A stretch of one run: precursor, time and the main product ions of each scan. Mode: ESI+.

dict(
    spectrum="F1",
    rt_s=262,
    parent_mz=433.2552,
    m_z=[375.2386,369.1979,363.2294,362.2258,361.2223,351.1873,248.0923,247.0882],
    height=[28,51,29,206,1000,41,21,47]
)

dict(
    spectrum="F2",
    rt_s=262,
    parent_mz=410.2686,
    m_z=[393.2267,354.2562,353.2522,352.1878,351.1843,349.2396,287.1649,268.1657,267.1645,250.1545,249.1527,221.1560,211.1512,177.0570,169.0900,163.0794,159.1213,157.1065,151.0775,150.0663,149.1367,149.0630,147.1198,147.0512,145.1042,144.1063,137.0633,135.1209,131.0755,125.1005,124.0511,123.0487,121.1045,107.0892,95.0899,85.0341],
    height=[50,37,69,49,208,43,33,34,84,173,934,217,35,49,38,219,72,41,33,39,50,201,49,50,79,191,35,45,42,40,40,1000,60,44,33,652]
)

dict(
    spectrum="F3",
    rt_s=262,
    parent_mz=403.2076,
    m_z=[369.2477,351.2323,345.1875,333.2252,332.1778,331.1755,276.0922,273.1702,249.1633,243.1464,223.1529,215.1476,209.1361,199.1523,197.1371,185.1354,180.1045,161.1365,159.1209,157.1082,149.1010,147.1225,145.1029,137.0997,135.1209,135.0858,133.1042,131.0900,125.1039,121.1063,119.0905,109.0712,107.0911,105.0754,95.0904,81.0769],
    height=[128,151,107,76,157,1000,67,81,49,84,47,57,89,63,79,49,41,79,49,66,50,54,50,61,55,52,79,41,45,78,47,60,42,52,42,48]
)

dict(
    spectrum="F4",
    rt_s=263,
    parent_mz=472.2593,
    m_z=[469.3113,369.1959,351.1853,348.1650,347.1632,304.1754,303.1733,181.1093,180.1060,168.0697,157.0833,156.0808,124.0801,110.0760],
    height=[31,28,37,48,188,26,135,133,1000,93,20,46,51,45]
)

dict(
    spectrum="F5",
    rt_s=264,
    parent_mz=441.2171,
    m_z=[439.1813,315.1984,270.1942,269.1918,266.1609,265.1573,251.1827,178.0623,177.0590,157.1018,149.0633,146.0350,145.0323,131.0748,117.0376],
    height=[26,21,26,73,22,75,58,102,1000,21,30,33,277,27,48]
)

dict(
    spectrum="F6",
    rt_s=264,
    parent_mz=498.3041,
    m_z=[464.2699,463.2713,462.2684,371.1263,338.2611,337.2560,319.2441,227.1474,213.1680,209.1382,208.0683,199.1508,185.0803,184.0773,159.1231,133.1059,126.0267,125.0051,86.1011],
    height=[21,38,116,117,26,89,45,57,33,34,34,28,46,1000,29,24,78,48,25]
)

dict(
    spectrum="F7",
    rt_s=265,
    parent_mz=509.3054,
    m_z=[507.3091,386.2850,385.2799,385.1406,384.2773,383.2924,348.1863,344.1743,343.1678,331.1795,330.1778,325.2026,303.1703,297.2080,260.1989,259.1942,255.1749,241.1825,240.1992,223.1707,195.1784,187.1531,180.1059,177.1673,162.1165,159.1207,144.1061,139.1163,126.0261,125.1020,124.0788,121.1055,110.0754,109.1066,95.0912,85.0343],
    height=[42,36,273,112,1000,138,83,45,80,34,162,71,49,165,43,251,36,74,64,39,96,39,130,103,48,32,178,30,419,32,30,36,35,37,40,294]
)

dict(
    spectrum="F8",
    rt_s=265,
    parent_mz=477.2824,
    m_z=[407.2567,406.2519,405.2491,399.1259,351.1859,347.2038,225.1649,180.1042,162.1160,157.1042,126.0274,85.0336],
    height=[37,232,1000,39,51,21,21,38,25,22,24,21]
)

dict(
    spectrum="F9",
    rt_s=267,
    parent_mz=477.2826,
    m_z=[407.2530,406.2519,405.2474,405.1812,355.2690,353.1156,347.2086,187.1481,180.1060,147.1198,126.0267],
    height=[32,287,1000,45,22,27,33,26,41,24,39]
)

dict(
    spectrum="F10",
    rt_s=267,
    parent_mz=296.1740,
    m_z=[286.1675,285.1630,284.1507,283.1481,271.1477,270.1387,269.1295,256.1237,253.1986,232.1233,226.1506,225.1425,223.1222,214.1159,212.1325,211.1264,199.1531,182.1014,180.1076,178.0941,175.0314,171.0873,164.0750,159.1227,157.1046,136.0818,135.1206,133.1063,126.0968,125.0873,124.0800,119.0917,110.0651,107.0552,106.0740,96.0862],
    height=[221,1000,112,249,343,202,191,93,155,190,118,312,122,105,167,539,92,86,135,102,146,94,427,126,164,381,95,87,233,573,899,141,439,198,118,246]
)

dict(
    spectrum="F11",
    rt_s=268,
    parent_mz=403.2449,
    m_z=[332.2153,331.2118],
    height=[165,1000]
)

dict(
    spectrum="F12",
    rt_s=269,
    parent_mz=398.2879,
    m_z=[396.2762,396.2454,395.2420,379.2960,379.2556,362.2694,361.2925,348.2928,346.2779,331.2112,309.0783,263.0875,253.1983,211.1507,175.1345,173.0979,163.0808,155.0896,149.1001,147.1210,132.0749,131.0755,124.0763,121.1065,109.1053,105.0754,103.0810,95.0919,93.0738,86.1013],
    height=[55,77,50,63,59,51,68,61,49,937,55,73,49,48,47,57,71,50,86,97,73,1000,49,68,78,82,196,70,61,64]
)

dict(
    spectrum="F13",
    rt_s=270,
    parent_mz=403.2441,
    m_z=[333.2174,332.2152,331.2120],
    height=[23,170,1000]
)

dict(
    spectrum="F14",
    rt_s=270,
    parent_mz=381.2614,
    m_z=[381.2621,361.2854,283.2131,277.1453,232.1440,231.1443,221.1328,214.1341,213.1314,210.1075,203.1428,189.1203,185.1378,185.0952,177.0930,175.1386,171.1213,163.1120,159.1208,157.1051,147.0793,145.1072,143.0892,135.1196,133.1046,132.0790,131.0748,121.1062,119.0921,117.0948,109.1078,106.0804,105.0775,103.0807,95.0898,93.0743],
    height=[68,53,43,42,88,173,59,47,245,40,41,41,83,48,45,40,51,47,70,78,45,96,65,45,80,145,1000,54,64,93,40,52,44,391,108,49]
)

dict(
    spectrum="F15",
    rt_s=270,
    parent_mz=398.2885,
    m_z=[396.2496,381.2629,379.2993,379.2491,361.2840,331.2115,331.1569,313.1118,292.1220,273.1858,263.0828,199.1532,191.0755,190.0993,189.1133,180.1059,174.0974,173.1347,171.1071,161.0992,159.1216,159.0834,157.1046,147.0851,141.0759,135.0860,133.1052,132.0768,131.0746,129.0751,117.0954,109.1073,107.0912,103.0809,85.0698,83.0907],
    height=[58,29,25,28,40,855,29,26,26,24,26,28,27,30,28,34,23,28,32,26,25,39,23,36,24,23,36,40,1000,25,34,29,33,205,49,23]
)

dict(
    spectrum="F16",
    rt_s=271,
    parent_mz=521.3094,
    m_z=[519.2904,478.1361,477.1218,463.2975,451.2777,450.2744,449.2747,449.1880,407.1711,406.3105,396.2839,301.1556,255.1747,229.1579,217.1619,213.1652,209.1096,199.1507,180.1059,175.1180,159.1192,159.0730,157.1082,153.0923,147.1187,145.1055,135.1258,133.1063,126.0264,121.1059,109.1058,109.0697,107.0569,95.0896,93.0751,85.0339],
    height=[80,27,36,27,48,282,1000,32,27,36,56,53,57,29,32,36,27,39,39,31,32,41,32,40,41,31,35,54,44,46,41,32,40,37,31,32]
)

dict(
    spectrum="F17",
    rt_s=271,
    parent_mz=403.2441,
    m_z=[333.2179,332.2154,331.2120],
    height=[22,160,1000]
)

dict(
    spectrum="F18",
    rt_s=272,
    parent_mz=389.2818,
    m_z=[371.2608,354.2539,353.2502,341.2511,335.2400,317.2274,252.1907,225.1687,223.1510,213.1672,211.1507,209.1349,199.1516,197.1372,185.1362,183.1208,175.1182,173.1375,171.1208,169.1048,159.1215,157.1056,147.1210,145.1049,143.0889,135.1220,133.1062,131.0899,121.1048,119.0907,109.1055,107.0908,105.0748,95.0906,93.0744,81.0760],
    height=[382,197,1000,152,190,104,124,169,136,106,254,99,137,239,168,180,108,97,113,111,265,238,159,219,127,124,133,156,120,133,93,96,156,136,109,91]
)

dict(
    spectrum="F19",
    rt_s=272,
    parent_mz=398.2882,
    m_z=[396.2419,395.2433,364.2875,346.2750,331.2117,201.1319,189.0973,173.1375,159.1225,157.1031,147.0839,145.1065,135.0858,133.0760,132.0772,131.0748,121.1058,120.0853,117.0988,117.0759,107.0919,103.0809,95.0885,93.0755],
    height=[45,20,33,20,1000,26,24,35,25,27,32,32,37,34,45,776,23,21,42,24,21,185,27,36]
)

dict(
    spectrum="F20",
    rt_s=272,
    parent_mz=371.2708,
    m_z=[355.2649,354.2553,353.2508,337.2554,261.1858,247.1721,245.1565,225.1674,213.1669,211.1527,209.1372,199.1510,197.1365,187.1517,185.1368,183.1196,173.1367,171.1212,161.1366,159.1208,157.1062,147.1217,145.1054,143.0903,135.1210,133.1052,131.0898,121.1067,119.0907,109.1054,107.0903,105.0748,95.0909,93.0751,91.0610,81.0753],
    height=[1000,157,674,176,233,531,173,270,296,573,170,286,268,180,353,263,264,193,308,626,354,673,540,228,316,591,254,314,565,270,406,240,458,200,174,304]
)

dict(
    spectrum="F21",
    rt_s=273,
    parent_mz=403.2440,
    m_z=[333.2173,332.2154,331.2119],
    height=[23,169,1000]
)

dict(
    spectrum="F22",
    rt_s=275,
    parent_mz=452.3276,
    m_z=[450.2946,449.2631,415.3213,408.3235,407.3112,406.3083,398.3145,397.3130,395.2955,379.3041,281.2295,271.2082,255.2139,253.1983,251.1833,227.1811,225.1691,213.1677,199.1511,197.1363,161.1355,159.1213,157.1045,157.0846,156.0804,149.1007,147.1226,145.1054,143.0909,137.0644,133.1057,119.0898,112.0905,110.0760,95.0895,95.0657],
    height=[171,61,114,126,207,667,61,154,95,70,138,127,92,184,50,66,61,73,57,53,55,123,75,94,732,58,84,77,67,129,69,53,87,1000,52,61]
)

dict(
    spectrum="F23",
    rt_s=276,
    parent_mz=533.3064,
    m_z=[531.3179,531.3000,519.3821,501.3689,484.3649,483.3579,483.2645,465.2563,447.2410,429.2340,409.2770,408.2764,407.2980,337.2549,319.2468,247.1715,229.1600,211.1527,203.0842,201.1678,161.1382,159.1210,149.1011,149.0620,147.1208,145.1043,144.1042,131.0892,130.0905,129.1031,126.0264,125.1022,121.1051,121.0688,119.0891,85.0339],
    height=[490,492,443,772,132,663,248,316,274,182,338,1000,264,250,138,480,153,258,321,168,146,206,236,145,256,169,215,135,211,146,584,159,241,141,169,241]
)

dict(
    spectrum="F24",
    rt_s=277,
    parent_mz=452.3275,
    m_z=[450.2972,449.2667,415.3232,408.3262,407.3078,406.3066,398.3151,397.3118,395.2955,379.3039,377.2414,339.2708,302.1659,271.2112,255.2157,253.1990,241.1960,225.1671,213.1678,201.1650,185.1364,173.1352,161.1362,159.1207,156.0812,147.1209,145.1053,135.1212,133.1043,125.1003,121.1064,112.0908,110.0763,109.1050,105.0757,95.0903],
    height=[213,191,181,152,204,650,144,368,84,107,158,132,82,166,109,262,109,105,103,117,102,108,98,196,916,155,135,110,109,110,148,90,1000,98,93,109]
)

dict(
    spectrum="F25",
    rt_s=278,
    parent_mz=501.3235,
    m_z=[462.2691,386.2442,345.1495,274.1682,273.1630,246.1713,245.1682,229.1589,218.1770,217.1735,135.1043,134.1008,132.0858,116.0760,98.1014,86.1018],
    height=[21,30,27,106,502,230,1000,113,69,495,23,131,124,142,263,75]
)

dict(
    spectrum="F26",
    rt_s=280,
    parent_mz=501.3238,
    m_z=[484.3522,467.3436,466.3433,463.2663,449.3387,448.3354,371.2627,337.2541,319.2439,275.2023,274.1671,273.1627,246.1706,245.1679,229.1613,218.1771,217.1744,215.1457,213.1684,209.1370,173.1361,171.1197,162.0609,159.1223,157.1041,149.0990,147.1222,145.1035,134.1023,133.1051,132.0858,126.0278,116.0756,112.0928,109.1063,98.1005],
    height=[195,66,234,114,61,286,113,171,78,72,151,445,230,1000,114,71,504,64,75,85,76,72,73,88,62,74,61,122,162,77,183,67,215,142,72,278]
)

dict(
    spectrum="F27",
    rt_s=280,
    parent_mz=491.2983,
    m_z=[489.3165,465.2562,421.2703,420.2662,419.2638,369.1970,351.1878,255.1732,199.1540,189.1302,163.1170,159.1198,149.1007,147.1216,145.1042,109.1063],
    height=[26,22,40,268,1000,41,34,21,24,27,23,28,78,29,22,20]
)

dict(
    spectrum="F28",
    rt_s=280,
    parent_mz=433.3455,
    m_z=[417.3350,415.3253,414.2295,397.3153,396.2194,368.2264,304.1245,293.2139,286.1166,271.2071,258.1198,253.1988,240.1091,229.0589,228.0516,213.1675,211.1557,201.1681,185.1359,173.1344,161.1362,159.1215,157.1049,151.1173,147.1206,146.0327,145.1062,135.1218,133.1066,130.0690,124.0420,121.1042,119.0902,109.1072,107.0899,95.0899],
    height=[151,187,514,333,167,238,325,237,165,142,200,189,390,721,1000,229,195,195,214,211,191,309,146,149,266,311,449,173,175,165,157,181,236,260,267,159]
)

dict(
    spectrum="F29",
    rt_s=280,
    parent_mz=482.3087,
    m_z=[480.2977,465.2879,464.2834,462.2724,360.1636,359.1613,358.1549,354.1170,339.2685,337.2529,331.1683,330.1608,299.1459,217.1622,215.1841,213.1685,211.1500,208.0664,201.1675,177.1301,175.1540,163.1186,161.1371,159.1220,156.0814,152.0735,149.1381,147.1222,145.1075,135.1215,133.1054,131.0758,126.0262,110.0749,107.0911,95.0904],
    height=[136,60,257,88,181,1000,389,51,139,60,216,131,71,53,86,92,56,113,156,67,51,69,106,130,210,50,52,159,96,64,86,96,192,111,78,68]
)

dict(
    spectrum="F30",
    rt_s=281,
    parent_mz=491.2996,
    m_z=[489.3154,421.2679,420.2662,419.2635,369.1958,367.1361,351.1839,258.1884,173.1366,149.1007],
    height=[24,46,261,1000,22,21,21,21,22,57]
)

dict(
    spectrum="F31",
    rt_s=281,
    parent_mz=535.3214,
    m_z=[533.3093,484.2500,463.2812,462.2714,412.2982,411.2961,410.2922,409.3082,374.2010,356.1887,352.2247,351.2190,337.2578,333.2084,250.1918,249.1886,231.1766,221.1937,213.1685,203.1838,162.1164,151.1174,149.0994,148.0083,147.1208,144.1064,137.1003,135.1204,133.1062,126.0264,125.1009,121.1061,119.0887,93.0752,85.0338,83.0919],
    height=[36,36,33,46,35,339,1000,154,75,46,27,83,35,55,70,383,81,44,74,47,61,32,31,54,55,158,93,54,70,417,29,109,31,29,75,30]
)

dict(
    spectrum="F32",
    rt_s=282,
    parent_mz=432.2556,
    m_z=[415.3217,415.2349,414.2336,413.3048,412.2149,397.3106,368.2283,314.1451,308.1532,304.1248,300.1263,293.2148,291.1967,258.1180,253.1976,245.1923,240.1073,230.0636,229.0590,228.0516,213.1673,177.1326,162.1160,161.1362,160.0484,159.1229,157.1035,147.1226,146.0315,145.1061,137.0645,133.1063,124.0443,109.1062,107.0899,107.0545],
    height=[97,78,167,78,99,129,94,87,95,121,108,93,114,141,122,85,216,100,1000,978,91,76,151,114,146,194,91,149,123,103,87,116,77,123,134,81]
)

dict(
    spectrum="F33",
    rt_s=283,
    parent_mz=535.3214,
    m_z=[533.3402,484.2519,464.2925,463.2888,462.2646,412.2956,411.2963,410.2922,409.3070,374.2018,356.1915,351.2183,337.2537,333.2084,250.1909,249.1874,248.2039,231.1768,221.1927,213.1675,203.1803,162.1177,151.1169,149.0998,147.1206,145.1075,144.1056,137.0997,135.1209,133.1063,131.0891,126.0268,123.0854,121.1061,119.0900,85.0336],
    height=[43,36,38,239,43,33,250,1000,175,74,48,62,36,41,96,454,33,91,54,91,39,51,36,44,102,36,168,61,88,98,42,422,41,138,57,154]
)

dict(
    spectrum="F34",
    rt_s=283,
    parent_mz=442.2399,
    m_z=[317.2132,290.2230,289.2194,271.2078,253.1998,250.1480,244.2180,243.2142,193.1266,187.1541,179.1100,177.0596,167.1104,161.1372,149.1365,147.1217,145.0329,137.0647,135.1215,133.1065,121.1049,109.1043,107.0904,95.0917,93.0765],
    height=[50,45,136,79,39,26,220,1000,26,49,43,43,27,94,36,62,31,128,166,60,42,39,42,38,24]
)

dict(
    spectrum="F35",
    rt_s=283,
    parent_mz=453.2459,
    m_z=[406.3094,373.2776,356.2691,355.2654,349.1715,311.1346,261.1891,259.1735,247.1732,227.1813,225.1667,213.1676,211.1517,201.1663,199.1513,193.1284,187.1532,185.1376,173.1363,161.1370,159.1213,157.1039,156.0807,149.1364,147.1211,145.1053,135.1223,133.1057,131.0884,121.1064,119.0892,110.0762,109.1059,107.0903,105.0764,95.0896],
    height=[456,221,353,1000,262,208,544,182,451,272,189,539,189,197,309,196,205,223,174,231,491,209,743,160,579,431,206,476,160,247,229,476,187,347,186,175]
)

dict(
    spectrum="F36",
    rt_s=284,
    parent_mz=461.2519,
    m_z=[459.2769,459.2474,458.3473,444.2419,444.2063,403.2323,390.2195,389.2161,337.2557,334.1280,331.2104,331.1715,271.2115,253.2014,228.0512,215.1811,213.1680,201.1651,187.1104,171.1210,161.1359,159.1233,149.1380,148.0655,147.1180,145.1065,144.1063,135.1217,135.0852,133.1042,131.0900,130.0553,126.0256,123.1199,120.0862,107.0890],
    height=[68,64,58,48,123,97,182,1000,43,59,135,71,74,86,58,54,46,49,48,48,73,47,75,52,84,70,132,54,60,57,52,96,65,51,71,56]
)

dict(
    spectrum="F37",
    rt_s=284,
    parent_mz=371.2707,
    m_z=[355.2635,354.2534,353.2495,335.2397,259.1736,255.1776,253.1956,252.1904,245.1561,237.1685,229.1620,227.1484,225.1660,213.1666,211.1524,199.1519,197.1360,187.1529,185.1366,183.1205,173.1372,171.1207,161.1368,159.1213,157.1046,147.1208,145.1060,143.0905,135.1221,133.1058,121.1055,119.0899,107.0904,105.0756,95.0905,93.0746],
    height=[370,204,1000,290,447,156,156,231,276,219,150,150,162,189,268,317,284,177,286,192,283,294,214,736,404,375,478,227,238,336,187,315,310,200,195,148]
)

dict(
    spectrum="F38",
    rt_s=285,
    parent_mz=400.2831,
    m_z=[331.2115,323.1895,222.1612,221.1571,204.1494,203.1465,193.1625,186.1386,185.1367,176.1544,175.1526,173.1387,161.1370,159.1211,157.1057,149.1367,147.1219,145.1067,144.1063,143.0884,137.1009,133.1057,131.0895,123.0853,121.1058,119.0902,117.0749,111.0859,109.1050,107.0891,105.0744,97.0698,95.0910,93.0753,85.0342,81.0749],
    height=[159,147,154,1000,71,654,110,85,441,63,509,59,161,135,105,87,102,66,336,93,365,168,69,268,114,297,117,115,198,92,86,105,115,122,987,59]
)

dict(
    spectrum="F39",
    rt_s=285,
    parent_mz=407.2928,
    m_z=[372.2624,371.2602,369.2456,354.2540,353.2500,343.2656,335.2396,326.2597,325.2545,309.2244,307.2445,259.1722,245.1574,243.1392,241.1613,231.1768,227.1465,214.1710,213.1674,211.1526,209.1353,199.1518,197.1373,187.1510,185.1363,171.1210,161.1365,159.1203,157.1048,147.1210,145.1050,133.1058,131.0905,121.1054,119.0913,107.0901],
    height=[162,714,100,198,1000,137,224,112,504,115,193,200,238,142,104,246,292,114,683,122,148,333,202,102,168,154,124,191,253,230,248,177,103,106,117,194]
)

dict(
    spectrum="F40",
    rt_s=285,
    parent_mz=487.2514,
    m_z=[373.2672,372.2637,371.2605,360.1667,359.1631,354.2519,353.2501,336.2404,335.2388,331.1675,301.2176,283.2072,259.1723,253.1967,245.1582,229.1621,227.1465,211.1511,197.1344,173.1363,159.1214,157.1034,147.1220,145.1059,133.1053],
    height=[42,308,1000,30,87,117,394,36,98,28,23,23,59,23,44,24,21,28,25,27,41,22,20,28,20]
)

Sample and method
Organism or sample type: Mus musculus
MS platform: impact
Study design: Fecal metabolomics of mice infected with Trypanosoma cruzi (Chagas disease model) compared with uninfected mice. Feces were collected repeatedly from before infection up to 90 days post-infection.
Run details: method: LC-MS C18 positive ESI, maXis Impact; health: Chagas disease (infected); material: feces; infection phase: post; treatment: Trypanosoma cruzi infection (CL+Luc); time: day 49 post-infection; latitude and longitude as deposited: 32.84 N, 117.26 W; extract: 50% methanol
